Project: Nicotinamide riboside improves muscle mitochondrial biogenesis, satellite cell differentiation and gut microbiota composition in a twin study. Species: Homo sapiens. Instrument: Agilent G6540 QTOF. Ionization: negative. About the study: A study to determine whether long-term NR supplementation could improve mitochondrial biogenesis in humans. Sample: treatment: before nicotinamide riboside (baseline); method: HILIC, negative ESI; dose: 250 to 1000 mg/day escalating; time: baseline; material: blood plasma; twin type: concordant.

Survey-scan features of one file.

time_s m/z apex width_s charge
500 514.994 8.9e2 8 -
500 132.868 8.4e2 28 -
501 452.995 8.9e2 20 -
502 418.991 9.5e2 9 -
502 560.999 9.2e2 6 -
502 350.994 8.1e2 10 -
502 324.992 1.0e3 17 -
502 532.995 8.5e2 49 -
503 458.990 8.2e2 20 -
504 456.993 8.9e2 21 -
504 468.992 8.4e2 6 -
505 406.993 8.3e2 25 -
505 863.005 8.2e2 17 -
505 438.999 8.1e2 40 -
505 398.992 8.1e2 6 -
506 518.996 8.1e2 15 -
507 276.993 1.1e3 33 -
507 314.991 9.5e2 19 -
507 515.003 8.8e2 12 -
507 294.985 9.3e2 17 -
507 520.993 9.1e2 5 -
507 492.993 7.9e2 7 -
508 490.997 8.1e2 20 -
508 368.989 9.4e2 6 -
510 488.994 9.2e2 39 -
510 416.996 8.2e2 28 -
510 422.997 9.1e2 13 -
510 454.998 8.4e2 15 -
510 259.001 7.9e2 19 -
511 392.986 9.5e2 15 -
511 464.996 8.3e2 17 -
511 244.987 9.8e2 21 -
511 262.993 8.1e2 9 -
513 633.001 9.1e2 27 -
514 326.992 9.9e2 6 -
514 649.003 8.1e2 11 -
515 549.002 7.9e2 20 -
515 515.001 7.9e2 13 -
515 521.000 8.6e2 11 -
516 400.995 9.5e2 24 -
